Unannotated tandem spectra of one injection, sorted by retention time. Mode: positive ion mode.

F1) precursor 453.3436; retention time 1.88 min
96.0811 = 4221
113.1076 = 2056
114.0915 = 10000
153.0182 = 1208
209.1648 = 8916
226.1912 = 2341
227.1752 = 1921
228.1593 = 3296
322.2486 = 3574
453.3434 = 3408

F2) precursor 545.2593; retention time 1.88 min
95.0858 = 528
107.0859 = 490
109.0287 = 410
121.1012 = 491
127.0389 = 688
153.0181 = 10000
171.0287 = 1592
177.1636 = 1895
195.1741 = 393
545.2600 = 1091

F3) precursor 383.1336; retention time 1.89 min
233.0806 = 5952
245.0806 = 999
263.0912 = 10000
273.1119 = 1960
287.0913 = 3071
301.1067 = 1652
317.1017 = 2678
329.1016 = 2096
347.1125 = 4224
365.1230 = 1628

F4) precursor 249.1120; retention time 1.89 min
129.0700 = 2173
131.0856 = 3396
157.0648 = 1823
159.0804 = 7871
161.0961 = 2256
187.0754 = 5728
189.0910 = 2888
204.0781 = 3186
231.1015 = 2253
249.1121 = 10000

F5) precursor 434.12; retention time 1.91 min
283.0598 = 10000
284.0633 = 3669
309.0751 = 2025
313.0703 = 7593
314.0738 = 3188
323.0909 = 2291
337.0703 = 3030
338.0737 = 1439
349.0704 = 1636
361.0703 = 1161

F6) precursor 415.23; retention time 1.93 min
114.0914 = 1293
283.0595 = 10000
284.0630 = 1129
309.0746 = 2764
323.0906 = 2581
337.0699 = 4900
349.0700 = 1779
361.0699 = 1444
379.0807 = 1250
415.2294 = 8540

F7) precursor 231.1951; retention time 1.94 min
64.0653 = 2191
81.0703 = 4580
83.0860 = 2325
93.0703 = 1819
95.0859 = 6890
107.0858 = 4878
109.1012 = 3674
121.1013 = 7993
135.1169 = 2445
177.1637 = 10000

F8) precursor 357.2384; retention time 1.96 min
85.0652 = 2339
96.0811 = 1022
113.0599 = 1523
114.0915 = 10000
132.1019 = 1063
190.1225 = 630
208.1330 = 2024
227.1751 = 609
228.1592 = 2288
245.1856 = 754

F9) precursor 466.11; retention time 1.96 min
69.0340 = 326
85.0288 = 1417
97.0286 = 478
127.0390 = 220
303.0496 = 10000
304.0529 = 3574
305.0551 = 337

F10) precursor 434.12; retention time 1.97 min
283.0597 = 9443
284.0634 = 3879
309.0753 = 1423
313.0703 = 10000
314.0737 = 4084
323.0909 = 2625
337.0704 = 3271
338.0737 = 1560
379.0810 = 1410
397.0915 = 1510

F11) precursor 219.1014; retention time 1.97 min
129.0699 = 1582
131.0855 = 2578
141.0697 = 1606
157.0646 = 1887
159.0803 = 2695
169.0644 = 1460
174.0674 = 4565
189.0908 = 10000
201.0908 = 4138
219.1014 = 4058

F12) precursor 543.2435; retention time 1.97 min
69.0341 = 229
70.0656 = 448
81.0341 = 384
85.0286 = 408
109.0287 = 429
127.0390 = 842
153.0181 = 10000
154.0218 = 931
171.0289 = 1188
543.2402 = 781

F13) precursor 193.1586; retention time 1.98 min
81.0703 = 2163
95.0859 = 3135
107.0857 = 2329
109.0650 = 2108
109.1014 = 2671
119.0856 = 3848
133.1012 = 2600
135.1168 = 4109
175.1480 = 5610
193.1586 = 10000

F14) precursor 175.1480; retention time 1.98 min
69.0704 = 999
81.0703 = 2206
93.0702 = 619
95.0858 = 1495
105.0701 = 2529
107.0858 = 1104
119.0856 = 9282
133.1011 = 5767
147.1167 = 2139
175.1480 = 10000

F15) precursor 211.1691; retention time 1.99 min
69.0705 = 4104
81.0703 = 4170
93.0702 = 2959
95.0859 = 10000
107.0858 = 4307
109.1014 = 6719
119.0857 = 3269
123.1169 = 3374
135.1168 = 7046
137.0960 = 3032

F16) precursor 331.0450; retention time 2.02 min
137.0598 = 618
151.0754 = 528
189.0912 = 249
227.1072 = 297
271.0237 = 1316
299.0187 = 10000
300.0229 = 959
316.0214 = 5093
317.0247 = 409
331.0450 = 5400

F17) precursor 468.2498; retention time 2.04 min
72.0814 = 1011
145.0283 = 1389
147.0440 = 5151
154.0862 = 2343
177.0546 = 10000
204.1019 = 7827
234.1124 = 4487
275.1753 = 941
292.2019 = 1605
322.2124 = 1577

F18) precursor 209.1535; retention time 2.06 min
69.0341 = 1288
95.0496 = 1243
107.0857 = 2081
109.0650 = 1527
121.1013 = 2155
123.0804 = 1678
149.0960 = 1882
151.1116 = 1255
165.1273 = 10000
209.1534 = 2798

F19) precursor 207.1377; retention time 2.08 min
95.0857 = 2781
107.0857 = 4744
119.0857 = 3474
121.1012 = 3318
123.0805 = 10000
147.1166 = 4070
149.0959 = 3303
161.1324 = 3445
189.1272 = 3137
207.1377 = 8291

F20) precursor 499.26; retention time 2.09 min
72.0813 = 577
145.0283 = 1688
177.0545 = 10000
178.0579 = 1869
234.1123 = 6201
235.1156 = 1624
248.1278 = 590
305.1853 = 573
322.2123 = 1384
323.2154 = 507

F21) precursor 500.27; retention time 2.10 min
145.0283 = 1727
146.0317 = 892
177.0546 = 10000
178.0579 = 6074
179.0597 = 831
234.1123 = 5200
235.1156 = 5103
236.1177 = 830
322.2123 = 822
323.2155 = 1625

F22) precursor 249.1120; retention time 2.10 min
129.0699 = 2202
131.0855 = 3479
157.0647 = 1777
159.0804 = 7188
161.0959 = 2346
187.0754 = 5298
189.0908 = 2888
204.0781 = 3315
231.1014 = 2286
249.1120 = 10000

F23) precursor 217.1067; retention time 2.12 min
55.0548 = 975
83.0495 = 1765
89.0600 = 944
101.0599 = 1328
111.0441 = 5928
127.0752 = 774
129.0545 = 681
155.0699 = 10000
173.0805 = 3882
217.1066 = 2026

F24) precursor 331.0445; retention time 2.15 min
253.0126 = 210
271.0233 = 1464
299.0183 = 10000
300.0221 = 1013
316.0211 = 5298
317.0242 = 504
331.0445 = 5679

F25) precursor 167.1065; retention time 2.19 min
69.0705 = 2449
79.0547 = 1864
93.0702 = 2629
97.0651 = 7153
107.0858 = 10000
113.0599 = 2498
121.1013 = 2524
139.1116 = 3835
149.0960 = 3188
167.1065 = 3291

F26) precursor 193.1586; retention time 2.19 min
81.0703 = 2166
95.0859 = 3247
107.0858 = 2981
109.1014 = 2703
119.0856 = 3875
133.1011 = 2881
135.1168 = 4653
137.0959 = 2312
175.1480 = 5684
193.1586 = 10000

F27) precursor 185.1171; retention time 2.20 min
69.0704 = 2715
71.0497 = 2325
87.0444 = 3086
93.0702 = 2776
97.0650 = 4099
107.0857 = 3911
113.0598 = 10000
121.1012 = 3616
125.0960 = 4707
139.1115 = 7881

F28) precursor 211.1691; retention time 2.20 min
69.0704 = 4258
81.0703 = 4023
93.0702 = 2905
95.0858 = 10000
107.0857 = 3599
109.1013 = 8130
119.0856 = 3708
135.1167 = 8022
137.0959 = 3025
175.1479 = 2808

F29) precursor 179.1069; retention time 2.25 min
91.0546 = 348
93.0703 = 1328
105.0702 = 865
107.0858 = 3130
109.1013 = 412
119.0858 = 446
121.0650 = 541
133.1012 = 5757
161.0960 = 2786
179.1066 = 10000

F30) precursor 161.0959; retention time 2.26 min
91.0546 = 1108
105.0702 = 4587
119.0857 = 853
131.0856 = 604
133.0652 = 336
133.1012 = 10000
134.1044 = 556
143.0854 = 367
146.0723 = 319
161.0960 = 4602

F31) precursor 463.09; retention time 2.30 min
114.0919 = 1635
209.1651 = 209
228.1596 = 272
299.0194 = 3457
300.0234 = 368
316.0221 = 1059
331.0457 = 10000
332.0490 = 1122

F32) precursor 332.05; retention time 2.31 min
253.0130 = 369
271.0236 = 1885
272.0271 = 501
283.9943 = 249
299.0187 = 10000
300.0223 = 3716
301.0255 = 308
316.0215 = 5303
317.0247 = 1798
332.0483 = 1947

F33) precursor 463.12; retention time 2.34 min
114.0914 = 763
299.0182 = 3037
300.0220 = 410
301.0702 = 3340
302.0736 = 399
316.0209 = 1045
331.0444 = 10000
332.0479 = 1232

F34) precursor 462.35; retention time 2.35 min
114.0915 = 1490
209.1649 = 215
228.1593 = 255
299.0186 = 2952
301.0705 = 4111
316.0212 = 966
331.0447 = 10000

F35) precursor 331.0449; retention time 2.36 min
63.9215 = 345
253.0123 = 206
271.0233 = 1477
299.0184 = 10000
300.0226 = 966
316.0212 = 5142
317.0244 = 403
331.0446 = 5469

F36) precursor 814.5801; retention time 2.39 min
814.5798 = 10000

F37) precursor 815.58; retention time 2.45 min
64.0183 = 860
84.1064 = 61
175.9839 = 70
196.8679 = 56
279.2357 = 75
342.3599 = 63
369.6806 = 65
475.0842 = 70
815.5811 = 10000

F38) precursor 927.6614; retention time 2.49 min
927.6610 = 10000

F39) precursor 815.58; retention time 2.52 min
175.1620 = 66
193.1450 = 67
262.1436 = 56
270.3099 = 58
815.5804 = 10000

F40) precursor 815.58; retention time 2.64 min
63.8400 = 758
114.0915 = 84
815.5792 = 10000

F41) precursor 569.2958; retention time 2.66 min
104.1072 = 367
114.0914 = 905
121.0284 = 285
145.0282 = 1517
177.0544 = 10000
177.1631 = 515
178.0579 = 520
184.0731 = 654
287.0545 = 2454
288.0567 = 293

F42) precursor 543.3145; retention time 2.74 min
114.0914 = 1094
203.0525 = 1025
228.1602 = 131
333.2376 = 128
363.2502 = 4553
364.2549 = 601
381.2607 = 515
513.3029 = 815
543.3141 = 10000

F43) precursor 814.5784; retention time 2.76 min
114.0915 = 105
147.9747 = 55
262.3313 = 54
512.5112 = 51
814.5764 = 10000

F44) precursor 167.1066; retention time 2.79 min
69.0704 = 1571
79.0546 = 1875
83.0495 = 1194
93.0701 = 1959
97.0650 = 894
107.0856 = 10000
121.1011 = 2910
139.1115 = 1350
149.0958 = 3018
167.1063 = 2490

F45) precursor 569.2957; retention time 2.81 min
114.0914 = 1882
121.1013 = 303
145.0280 = 1458
177.0543 = 10000
177.1633 = 553
178.0577 = 521
184.0727 = 888
195.0649 = 255
228.1590 = 552
569.2879 = 377

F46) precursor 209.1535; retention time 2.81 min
81.0702 = 2109
93.0701 = 2136
107.0856 = 4421
111.0441 = 2212
125.0596 = 10000
135.0802 = 1801
139.0750 = 1749
153.0907 = 2798
163.1478 = 1815
191.1426 = 2783

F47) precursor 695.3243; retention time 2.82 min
64.0508 = 2427
114.0915 = 1677
153.0181 = 301
345.2281 = 212
355.0630 = 10000
356.0663 = 334
363.2501 = 7886
364.2528 = 880
695.3232 = 3364

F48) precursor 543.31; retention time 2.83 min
65.9067 = 202
114.0914 = 1462
203.0520 = 869
209.1644 = 136
333.2369 = 273
363.2495 = 5322
364.2531 = 623
381.2600 = 826
513.3022 = 674
543.3130 = 10000

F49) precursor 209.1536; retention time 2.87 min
69.0340 = 1060
81.0338 = 1082
95.0857 = 1011
107.0856 = 1663
121.1011 = 1533
125.0596 = 1221
151.1115 = 1156
165.1271 = 10000
203.9379 = 1604
209.1527 = 1877

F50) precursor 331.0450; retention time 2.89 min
114.0914 = 346
271.0233 = 1472
299.0182 = 10000
300.0225 = 1027
315.0129 = 644
316.0208 = 5093
317.0247 = 446
331.0442 = 5776

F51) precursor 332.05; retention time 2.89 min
114.0914 = 247
253.0123 = 267
271.0231 = 1823
272.0265 = 527
299.0180 = 10000
300.0216 = 3887
301.0252 = 334
316.0206 = 5757
317.0239 = 1809
332.0474 = 2126

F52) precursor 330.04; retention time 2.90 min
271.0231 = 1423
299.0181 = 10000
300.0258 = 278
315.0130 = 2448
316.0207 = 5190
330.0364 = 1702

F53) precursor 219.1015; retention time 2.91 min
129.0699 = 1466
131.0854 = 3079
141.0696 = 1832
157.0645 = 2191
159.0801 = 3235
174.0672 = 4802
186.0672 = 1443
189.0907 = 10000
201.0906 = 3577
219.1010 = 4346

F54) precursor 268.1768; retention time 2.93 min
74.0953 = 10000
75.0987 = 235
175.1189 = 1256
195.0872 = 4771
196.0907 = 376
268.1747 = 1370

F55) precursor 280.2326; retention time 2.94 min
60.0550 = 10000
69.0690 = 1451
79.0531 = 475
81.0686 = 624
93.0683 = 2534
95.0839 = 668
107.0836 = 2087
109.0991 = 613
128.1156 = 6777
280.2321 = 1831

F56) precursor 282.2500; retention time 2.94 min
60.0554 = 10000
63.8956 = 301
69.0694 = 905
81.0692 = 5767
95.0845 = 1051
128.1164 = 8667
129.1202 = 362
137.1304 = 648
214.1881 = 357
282.2495 = 2778

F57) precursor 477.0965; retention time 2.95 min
114.0898 = 248
313.0292 = 1356
314.0367 = 1345
330.0318 = 1986
331.0359 = 206
345.0551 = 10000
346.0586 = 1152

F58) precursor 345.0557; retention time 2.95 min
114.0911 = 423
285.0384 = 1287
312.0251 = 387
313.0331 = 8940
314.0398 = 2659
315.0125 = 1154
329.0280 = 647
330.0358 = 10000
331.0392 = 760
345.0593 = 8091

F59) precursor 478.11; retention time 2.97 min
73.0288 = 212
114.0915 = 650
313.0340 = 1396
314.0406 = 1819
315.0448 = 414
330.0367 = 2156
331.0401 = 574
345.0602 = 10000
346.0636 = 3550
347.0655 = 427

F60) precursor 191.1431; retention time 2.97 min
107.0857 = 2981
109.0650 = 1785
109.1013 = 7241
121.1012 = 2208
131.0855 = 3608
133.1011 = 2197
135.0803 = 8330
149.0961 = 1632
173.1324 = 5068
191.1428 = 10000

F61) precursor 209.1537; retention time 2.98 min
107.0857 = 1331
109.0650 = 10000
109.1014 = 888
123.0805 = 1509
135.0804 = 2416
151.1117 = 1580
173.1324 = 958
191.1428 = 2445
203.9379 = 1406
209.1534 = 935

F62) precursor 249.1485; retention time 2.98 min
143.0854 = 1046
147.0801 = 1044
161.0960 = 1826
185.1324 = 1423
189.1272 = 1804
202.1347 = 964
203.1427 = 3931
213.1273 = 958
231.1376 = 2886
249.1480 = 10000

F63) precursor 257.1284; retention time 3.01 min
145.1008 = 2435
164.0701 = 2098
202.1222 = 2247
212.1065 = 3706
228.0890 = 3826
229.0976 = 4539
229.1330 = 10000
230.1176 = 3728
242.1045 = 6768
257.1284 = 4565

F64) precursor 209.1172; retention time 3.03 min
79.0547 = 5723
81.0703 = 5942
93.0702 = 9707
95.0858 = 10000
107.0857 = 9067
109.1014 = 4160
135.1166 = 8027
145.1010 = 5596
163.1115 = 4321
203.9379 = 4500

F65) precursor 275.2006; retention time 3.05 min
81.0702 = 5796
91.0546 = 4453
93.0701 = 3950
95.0858 = 4797
105.0701 = 7070
107.0857 = 4363
119.0856 = 7476
133.1010 = 8955
147.1166 = 7046
275.2001 = 10000

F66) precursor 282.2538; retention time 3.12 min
60.0562 = 9365
69.0703 = 1403
72.0560 = 1240
81.0702 = 10000
95.0857 = 2124
121.0283 = 575
128.1181 = 9478
137.1322 = 1364
214.1908 = 533
282.2531 = 4617

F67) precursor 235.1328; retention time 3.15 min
67.0547 = 1068
79.0546 = 809
81.0703 = 955
93.0701 = 1119
105.0699 = 704
107.0857 = 1376
119.0855 = 966
123.0440 = 10000
133.1010 = 696
161.1321 = 877

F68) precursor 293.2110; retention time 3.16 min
67.0547 = 2810
69.0704 = 4143
81.0703 = 10000
83.0859 = 3076
93.0702 = 2883
95.0858 = 8613
107.0858 = 3674
109.1013 = 5693
123.1167 = 3560
137.1323 = 2861

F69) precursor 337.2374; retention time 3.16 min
81.0702 = 3418
93.0702 = 3875
95.0858 = 10000
107.0857 = 3979
109.1012 = 4136
121.1012 = 3987
133.1010 = 2576
145.1011 = 2629
147.1170 = 3306
159.1170 = 3296

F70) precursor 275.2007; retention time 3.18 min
81.0703 = 9043
93.0701 = 5146
95.0858 = 6079
105.0700 = 7773
107.0857 = 5732
109.1013 = 5073
119.0855 = 7603
133.1011 = 10000
147.1166 = 7495
275.2000 = 8506

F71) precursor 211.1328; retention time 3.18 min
67.0547 = 3696
81.0703 = 9746
91.0545 = 4294
105.0700 = 5327
119.0855 = 5967
121.1011 = 3579
123.1168 = 4343
147.1165 = 10000
157.1009 = 4041
175.1114 = 2917

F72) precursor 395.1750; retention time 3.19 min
96.0810 = 290
98.0966 = 10000
99.0999 = 341
182.1536 = 1646
187.1478 = 654
233.1531 = 3682
234.1566 = 271
294.0891 = 233
311.1165 = 5630
312.1194 = 459

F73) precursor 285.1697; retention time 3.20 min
57.0342 = 2566
67.0548 = 2898
69.0704 = 2275
81.0703 = 10000
95.0859 = 2651
105.0701 = 4133
119.0856 = 3792
121.1012 = 3066
123.1169 = 4929
147.1167 = 9473

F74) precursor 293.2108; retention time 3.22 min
67.0548 = 3354
69.0704 = 2971
81.0703 = 10000
93.0702 = 2983
95.0858 = 4504
105.0701 = 3032
107.0857 = 3542
109.0649 = 3320
109.1013 = 2756
119.0857 = 4087

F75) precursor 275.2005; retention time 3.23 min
81.0703 = 7842
91.0546 = 4412
93.0702 = 4578
95.0859 = 5034
105.0700 = 7607
107.0857 = 4861
119.0856 = 7549
133.1010 = 9292
147.1165 = 6826
275.2002 = 10000

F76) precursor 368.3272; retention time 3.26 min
60.0563 = 10000
69.0704 = 488
72.0561 = 557
81.0703 = 6934
95.0859 = 1971
114.0910 = 844
137.1322 = 1594
196.1804 = 740
214.1910 = 4458
368.3262 = 3276

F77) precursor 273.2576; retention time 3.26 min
69.0704 = 6094
81.0703 = 8931
93.0702 = 5425
95.0858 = 10000
107.0857 = 6987
109.1013 = 8057
121.1011 = 6328
135.1166 = 5840
149.1325 = 5112
273.2568 = 5239

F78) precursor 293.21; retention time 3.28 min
67.0548 = 3750
69.0704 = 5259
81.0703 = 10000
93.0702 = 3472
95.0858 = 9897
107.0855 = 4485
109.1014 = 6919
121.1014 = 3970
123.1170 = 4131
131.0489 = 4961

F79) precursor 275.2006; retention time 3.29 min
81.0703 = 4995
91.0546 = 4097
93.0701 = 4353
95.0858 = 3855
105.0701 = 7319
107.0858 = 3745
119.0856 = 7290
133.1011 = 10000
147.1166 = 6338
275.2001 = 9038

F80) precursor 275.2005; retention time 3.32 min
81.0703 = 5024
91.0546 = 4387
93.0702 = 3647
105.0701 = 7920
107.0857 = 4294
119.0856 = 6836
133.1011 = 10000
145.1010 = 3582
147.1167 = 7207
275.2003 = 8535

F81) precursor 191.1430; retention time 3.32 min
95.0858 = 1426
107.0857 = 2448
109.1013 = 1197
121.1012 = 1731
131.0855 = 1646
133.1010 = 1636
135.0803 = 10000
147.1167 = 1158
173.1322 = 2678
191.1428 = 5796

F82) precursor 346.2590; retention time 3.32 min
67.0548 = 3496
81.0702 = 3340
95.0858 = 2534
97.1014 = 2598
107.0856 = 2639
109.1014 = 6479
114.0915 = 10000
125.0961 = 2280
155.1064 = 3962
173.1178 = 5972

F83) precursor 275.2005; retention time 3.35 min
81.0704 = 3857
91.0546 = 3391
93.0703 = 3335
95.0859 = 3042
105.0702 = 6733
107.0858 = 3401
119.0857 = 6157
133.1012 = 10000
147.1168 = 6069
275.2003 = 8062

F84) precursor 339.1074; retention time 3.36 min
69.0340 = 548
81.0339 = 1947
85.0289 = 626
99.0445 = 277
109.0285 = 751
117.0335 = 245
145.0283 = 4255
177.0545 = 10000
178.0582 = 586
321.0960 = 249

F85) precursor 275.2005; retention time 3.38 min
81.0703 = 4526
91.0546 = 4399
93.0702 = 3833
95.0858 = 3638
105.0701 = 7827
107.0857 = 4080
119.0856 = 7290
133.1012 = 10000
147.1167 = 6865
275.2003 = 7095

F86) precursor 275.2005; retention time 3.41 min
81.0703 = 4480
91.0545 = 4438
93.0701 = 3635
95.0858 = 3748
105.0701 = 7524
107.0857 = 3601
119.0855 = 7310
133.1011 = 9473
147.1166 = 7715
275.2001 = 10000

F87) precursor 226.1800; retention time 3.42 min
69.0704 = 2781
81.0703 = 6123
83.0859 = 6606
95.0858 = 5464
97.1015 = 4358
107.0857 = 3999
121.1012 = 3545
163.1479 = 4922
180.1744 = 10000
226.1800 = 2874

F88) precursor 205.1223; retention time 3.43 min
81.0702 = 1071
105.0701 = 1682
119.0857 = 2479
121.1013 = 2207
145.1010 = 10000
147.0802 = 6797
159.1163 = 1359
163.1115 = 5239
187.1116 = 1722
205.1219 = 1915

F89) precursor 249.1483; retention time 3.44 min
79.0546 = 895
81.0703 = 1465
95.0858 = 493
107.0856 = 1617
109.0649 = 969
111.0442 = 870
125.0596 = 486
135.0803 = 584
137.0595 = 10000
138.0628 = 508

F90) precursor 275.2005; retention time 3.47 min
81.0703 = 4458
91.0545 = 3657
93.0702 = 3289
95.0859 = 3872
105.0701 = 6138
107.0857 = 3259
119.0856 = 6675
133.1010 = 7383
147.1167 = 6465
275.2002 = 10000

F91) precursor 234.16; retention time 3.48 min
81.0703 = 1116
93.0701 = 1626
107.0857 = 1380
121.1011 = 1661
145.1009 = 5047
146.1040 = 1050
173.0958 = 2868
187.1478 = 2070
215.1426 = 3236
234.1565 = 10000

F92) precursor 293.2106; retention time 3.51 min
69.0703 = 3201
81.0703 = 8276
93.0701 = 4841
95.0858 = 5068
107.0856 = 3682
109.1013 = 4578
119.0854 = 3376
131.0490 = 10000
133.1010 = 3540
147.1163 = 3247

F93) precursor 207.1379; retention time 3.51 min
81.0339 = 5674
109.0649 = 10000
111.0805 = 7393
115.9640 = 3354
147.1167 = 6191
149.0959 = 4216
151.0752 = 3887
184.9690 = 4326
189.1270 = 4402
207.1373 = 6284

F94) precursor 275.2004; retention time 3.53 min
81.0702 = 4172
95.0858 = 4824
105.0701 = 5073
107.0855 = 3572
119.0855 = 5337
133.1010 = 5376
147.1165 = 5728
159.1167 = 3569
257.1898 = 7139
275.2001 = 10000

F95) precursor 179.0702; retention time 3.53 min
105.0700 = 534
133.0647 = 4351
134.0680 = 207
151.0751 = 786
161.0594 = 10000
162.0629 = 602
179.0701 = 2783

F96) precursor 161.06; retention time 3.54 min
79.0546 = 346
104.0624 = 481
105.0701 = 7490
106.0734 = 349
115.0544 = 506
119.0855 = 381
133.0647 = 10000
134.0680 = 509
143.0603 = 380
161.0594 = 3374

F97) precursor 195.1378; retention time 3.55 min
67.0548 = 4851
79.0547 = 2959
81.0703 = 10000
91.0546 = 2830
93.0702 = 6216
95.0858 = 4250
107.0857 = 4402
133.1011 = 4795
135.1167 = 6680
153.0909 = 8374

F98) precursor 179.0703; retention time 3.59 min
93.0702 = 347
105.0701 = 742
107.0857 = 617
133.0647 = 4417
133.1011 = 1110
151.0752 = 669
161.0595 = 10000
161.0955 = 826
162.0628 = 533
179.0701 = 2715

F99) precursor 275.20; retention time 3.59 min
81.0703 = 7607
93.0701 = 4143
95.0858 = 5176
97.0650 = 5527
105.0701 = 8076
107.0858 = 5366
119.0856 = 8774
133.1012 = 10000
147.1167 = 8042
275.2000 = 8745

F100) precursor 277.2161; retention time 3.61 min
67.0548 = 5371
79.0546 = 5146
81.0703 = 6709
93.0702 = 10000
95.0858 = 4419
97.0651 = 3853
107.0857 = 6650
121.1012 = 4258
135.1167 = 5083
277.2160 = 6587

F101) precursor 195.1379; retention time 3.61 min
67.0548 = 5288
81.0703 = 10000
91.0546 = 2891
93.0702 = 6704
95.0858 = 4363
107.0857 = 4197
133.1011 = 5005
135.1168 = 6167
153.0908 = 2925
195.1377 = 4431

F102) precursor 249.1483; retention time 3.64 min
81.0701 = 1791
95.0856 = 2130
107.0858 = 3430
121.1013 = 3474
123.0440 = 2847
137.0596 = 10000
151.0752 = 8857
189.0909 = 5415
231.1376 = 6592
249.1479 = 8784

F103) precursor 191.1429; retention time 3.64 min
93.0700 = 2255
105.0701 = 3289
107.0856 = 4707
109.1013 = 3235
121.1012 = 2988
131.0854 = 3821
133.1010 = 3745
145.1009 = 2607
173.1322 = 5459
191.1427 = 10000

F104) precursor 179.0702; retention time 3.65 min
105.0701 = 899
133.0647 = 4165
133.1011 = 663
151.0753 = 829
155.9747 = 536
161.0595 = 10000
161.1320 = 422
162.0629 = 649
174.9847 = 516
179.0706 = 2725

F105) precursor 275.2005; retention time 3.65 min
81.0703 = 5898
91.0545 = 3828
93.0702 = 3816
95.0858 = 3545
105.0701 = 7178
107.0856 = 3835
119.0856 = 7114
133.1011 = 10000
147.1167 = 5933
275.2001 = 8843

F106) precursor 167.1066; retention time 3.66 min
79.0547 = 4819
81.0703 = 5239
93.0702 = 10000
97.0287 = 7715
111.0442 = 9189
121.0649 = 5103
121.1012 = 8525
131.0854 = 7920
149.0960 = 8569
167.1065 = 9951

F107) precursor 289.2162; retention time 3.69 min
95.0858 = 6274
107.0857 = 3801
109.1014 = 3320
121.1012 = 3892
135.1168 = 5439
147.1167 = 4512
149.1323 = 4143
187.1481 = 4153
243.2108 = 10000
289.2160 = 3486

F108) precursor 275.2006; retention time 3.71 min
81.0704 = 5913
91.0546 = 4509
93.0701 = 4888
95.0859 = 5698
105.0702 = 8984
107.0858 = 5254
119.0858 = 8008
133.1013 = 10000
147.1169 = 7607
275.2005 = 9834

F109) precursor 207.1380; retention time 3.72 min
81.0340 = 3679
115.9643 = 3274
119.0859 = 1925
121.1013 = 10000
147.1168 = 2399
149.0963 = 2615
161.1327 = 3296
171.1169 = 2593
184.9688 = 3101
207.1379 = 5249

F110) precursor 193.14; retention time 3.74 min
72.0449 = 373
100.0759 = 770
119.0492 = 10000
120.0525 = 1611
193.1416 = 1266

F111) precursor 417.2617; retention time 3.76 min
55.0551 = 151
81.0705 = 181
105.0699 = 137
107.0854 = 138
114.0914 = 208
121.1015 = 177
167.0705 = 275
338.2973 = 143
399.2514 = 228
417.2610 = 10000

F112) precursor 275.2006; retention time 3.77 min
81.0703 = 6187
91.0546 = 4595
93.0702 = 4312
95.0858 = 5103
105.0700 = 6685
107.0858 = 4534
119.0855 = 7378
133.1011 = 8071
147.1165 = 8101
275.2002 = 10000

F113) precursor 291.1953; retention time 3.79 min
67.0548 = 4927
81.0702 = 10000
93.0700 = 6519
95.0860 = 6069
107.0857 = 7632
109.0649 = 4822
109.1015 = 5469
119.0854 = 8159
135.0803 = 5933
145.1008 = 6304

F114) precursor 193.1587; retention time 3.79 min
93.0702 = 2181
105.0701 = 2279
107.0857 = 6851
111.0806 = 2291
119.0492 = 3882
119.0856 = 3220
133.1011 = 3931
135.1167 = 10000
175.1479 = 7305
193.1584 = 7197

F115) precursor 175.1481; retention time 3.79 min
69.0704 = 884
81.0703 = 1445
93.0701 = 665
95.0858 = 1163
105.0701 = 2041
107.0857 = 751
119.0856 = 5991
133.1011 = 6523
147.1166 = 1405
175.1479 = 10000

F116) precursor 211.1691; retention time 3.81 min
71.0497 = 6606
81.0704 = 2909
95.0857 = 2551
105.0700 = 3499
107.0857 = 10000
119.0858 = 2652
133.1012 = 2694
135.1168 = 3319
151.1116 = 3596
175.1478 = 2271

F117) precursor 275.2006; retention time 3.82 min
81.0703 = 5122
91.0546 = 4360
95.0859 = 4202
105.0701 = 9321
107.0857 = 4666
119.0856 = 7461
133.1010 = 9292
145.1010 = 5430
147.1167 = 8418
275.2003 = 10000

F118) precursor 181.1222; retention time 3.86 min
55.0549 = 1956
95.0858 = 2170
107.0857 = 3870
111.0442 = 10000
125.0597 = 3252
135.0803 = 2322
135.1167 = 4426
145.1010 = 2556
163.1115 = 3542
181.1220 = 9326

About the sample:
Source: Euphorbiaceae
Acquired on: Q-Exactive Plus
Preparation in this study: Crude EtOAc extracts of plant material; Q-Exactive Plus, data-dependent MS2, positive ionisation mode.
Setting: New Caledonia
Material: plant crude extract
Method: Q-Exactive Plus, ddMS2, positive mode
Extract: ethyl acetate
Dataset: New Caledonian Euphorbiaceae part1
Tags: euphorbiaceae, new-caledonia
